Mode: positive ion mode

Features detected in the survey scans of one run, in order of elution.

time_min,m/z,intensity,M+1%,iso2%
15.58,273.153,2.0e1,-,-
15.58,313.894,1.3e1,-,-
15.59,624.587,5.4e1,-,-
15.59,676.610,4.7e1,-,-
15.59,607.560,3.3e1,-,-
15.59,659.571,2.8e1,-,-
15.60,522.468,5.3e1,-,-
15.60,664.616,4.6e1,-,-
15.60,644.567,4.2e1,-,-
15.60,678.623,3.9e1,-,-
15.60,572.469,3.9e1,-,-
15.60,743.632,1.4e1,-,-
15.61,568.529,6.2e1,-,-
15.61,596.552,6.0e1,-,-
15.61,243.874,5.3e1,-,-
15.61,145.956,4.6e1,-,-
15.61,496.449,4.4e1,-,-
15.61,383.257,3.2e1,-,-
15.61,509.446,2.2e1,-,-
15.61,696.583,2.0e1,-,-
15.61,617.372,1.8e1,-,-
15.61,720.624,1.6e1,-,-
15.62,610.575,5.6e1,-,-
15.62,574.490,4.9e1,-,-
15.62,182.960,4.7e1,-,-
15.62,617.533,3.1e1,-,-
15.62,601.507,2.5e1,-,-
15.62,535.458,2.3e1,-,-
15.62,700.607,2.3e1,-,-
15.63,602.521,5.4e1,-,-
15.63,553.513,4.1e1,-,-
15.63,186.977,3.8e1,-,-
15.63,676.630,3.5e1,-,-
15.63,468.420,2.2e1,-,-
15.63,124.091,8.4e0,-,-
15.64,551.493,4.6e1,-,-
15.64,638.608,4.4e1,-,-
15.64,558.459,2.6e1,-,-
15.64,656.556,2.5e1,-,-
15.64,685.594,1.4e1,-,-
15.64,499.477,1.2e1,-,-
15.64,623.576,4.1e1,-,-
15.64,607.556,3.8e1,-,-
15.64,573.356,2.6e1,-,-
15.64,482.445,2.4e1,-,-
15.64,587.488,2.2e1,-,-
15.64,641.533,1.9e1,-,-
15.64,545.444,1.6e1,-,-
15.65,554.514,6.0e1,-,-
15.65,619.556,4.4e1,-,-
15.65,480.420,2.2e1,-,-
15.65,497.445,1.7e1,-,-
15.65,113.522,1.2e1,-,-
15.66,548.475,6.0e1,-,-
15.66,632.553,4.9e1,-,-
15.66,518.436,1.8e1,-,-
15.66,472.452,1.4e1,-,-
15.66,156.988,1.0e1,-,-
15.67,674.598,4.5e1,-,-
15.67,593.541,4.3e1,-,-
15.67,603.517,3.9e1,-,-
15.67,647.575,3.8e1,-,-
15.67,498.461,3.5e1,38,-
15.67,652.601,3.4e1,-,-
15.67,589.501,3.3e1,-,-
15.67,541.515,3.0e1,-,-
15.67,611.589,2.6e1,-,-
15.67,511.468,2.3e1,-,-
15.67,726.609,1.8e1,-,-
15.67,100.962,1.5e1,-,-
15.67,862.385,7.1e0,-,-
15.68,406.308,5.4e1,-,-
15.68,602.507,5.2e1,-,-
15.68,591.521,4.0e1,-,-
15.68,656.571,3.4e1,-,-
15.68,572.463,3.0e1,-,-
15.68,506.435,2.9e1,45,-
15.68,547.464,2.3e1,-,-
15.68,284.900,2.2e1,-,-
15.68,724.608,1.4e1,-,-
15.68,554.381,1.3e1,-,-
15.68,478.416,1.3e1,-,-
15.69,575.486,3.5e1,-,-
15.69,617.520,2.8e1,-,-
15.69,507.236,2.4e1,-,-
15.69,702.637,2.3e1,-,-
15.69,273.157,2.0e1,-,-
15.69,138.978,1.7e1,-,-
15.69,617.369,1.6e1,-,-
15.69,510.465,4.8e1,-,-
15.69,666.612,4.2e1,-,-
15.69,186.980,4.0e1,-,-
15.69,706.652,2.1e1,-,-
15.69,719.640,1.6e1,-,-
15.69,639.106,9.1e0,-,-
15.69,113.970,8.1e0,-,-
15.70,526.495,5.9e1,-,-
15.70,140.999,5.6e1,-,-
15.70,600.502,3.5e1,-,-
15.70,542.526,2.8e1,-,-
15.70,597.571,2.7e1,-,-
15.70,142.991,2.6e1,-,-
15.70,486.467,1.6e1,-,-
15.70,481.433,1.2e1,-,-
15.71,610.569,5.5e1,-,-
15.71,588.498,4.9e1,-,-
15.71,574.485,4.8e1,-,-
15.71,520.448,4.1e1,-,-
15.71,676.622,3.9e1,-,-
15.71,692.632,3.2e1,-,-
15.71,484.456,3.0e1,-,-
15.71,672.586,3.0e1,-,-
15.71,561.468,2.6e1,-,-
15.71,734.674,2.3e1,-,-
15.71,533.441,2.3e1,-,-
15.71,728.651,2.3e1,-,-
15.71,615.520,2.2e1,-,-
15.71,694.651,2.1e1,-,-
15.71,513.481,2.0e1,-,-
15.71,114.021,1.6e1,-,-
15.72,508.449,4.3e1,-,-
15.72,621.561,3.8e1,-,-
15.72,496.444,3.5e1,-,-
15.72,528.498,2.7e1,-,-
15.72,470.430,1.9e1,-,-
15.72,715.142,1.9e1,-,-
15.72,567.316,1.1e1,-,-
15.73,642.544,3.8e1,-,-
15.73,595.550,3.8e1,-,-
15.73,466.383,2.0e1,-,-
15.73,101.016,2.0e1,-,-
15.73,185.117,1.4e1,-,-
15.74,534.464,4.6e1,-,-
15.74,567.529,4.2e1,-,-
15.74,677.624,2.6e1,-,-
15.74,558.452,2.3e1,-,-
15.75,548.484,5.9e1,-,-
15.75,644.553,5.1e1,-,-
15.75,338.323,4.3e1,-,-
15.75,628.526,3.8e1,-,-
15.75,713.602,1.6e1,-,-
15.75,560.480,4.8e1,-,-
15.75,510.469,4.2e1,-,-
15.75,542.516,4.1e1,-,-
15.75,700.604,3.7e1,-,-
15.75,555.530,3.7e1,-,-
15.75,670.561,3.3e1,-,-
15.75,527.496,2.1e1,-,-
15.75,129.988,1.2e1,-,-
15.75,516.418,1.2e1,-,-
15.76,616.530,5.9e1,-,-
15.76,591.526,4.3e1,-,-
15.76,586.487,3.4e1,-,-
15.76,532.451,3.0e1,-,-
15.76,413.250,2.9e1,-,-
15.76,687.601,2.0e1,-,-
15.76,286.888,9.1e0,-,-
15.77,536.475,5.7e1,54,-
15.77,605.531,4.6e1,-,-
15.77,665.593,3.3e1,-,-
15.77,572.484,2.6e1,-,-
15.77,471.291,2.3e1,-,-
15.77,710.600,2.1e1,-,-
15.77,712.615,2.0e1,-,-
15.77,671.543,1.9e1,-,-
15.78,395.194,5.9e1,-,-
15.78,674.608,5.0e1,-,-
15.78,243.876,4.8e1,-,-
15.78,579.525,4.2e1,-,-
15.78,577.502,3.9e1,-,-
15.78,570.544,3.3e1,-,-
15.78,413.237,3.3e1,-,-
15.78,509.458,2.3e1,-,-
15.78,730.654,2.2e1,-,-
15.79,579.519,4.9e1,-,-
15.79,496.445,3.7e1,-,-
15.79,621.571,3.3e1,-,-
15.79,354.174,1.6e1,-,-
15.80,603.520,3.8e1,-,-
15.80,652.614,3.8e1,-,-
15.80,397.185,3.2e1,-,-
15.80,631.539,2.9e1,-,-
15.80,514.490,1.8e1,-,-
15.80,582.548,5.6e1,46,-
15.80,529.332,5.0e1,-,-
15.80,593.532,4.6e1,-,-
15.80,539.499,3.9e1,-,-
15.80,635.586,3.9e1,-,-
15.80,549.476,3.5e1,-,-
15.80,740.622,2.1e1,-,-
15.80,492.424,1.9e1,-,-
15.80,101.512,1.7e1,-,-
15.80,621.385,1.5e1,-,-
15.80,732.677,1.3e1,-,-
15.80,217.101,1.3e1,-,-
15.81,602.521,5.6e1,-,-
15.81,658.568,5.0e1,-,-
15.81,688.606,4.2e1,-,-
15.81,617.535,4.0e1,-,-
15.81,112.519,4.0e1,-,-
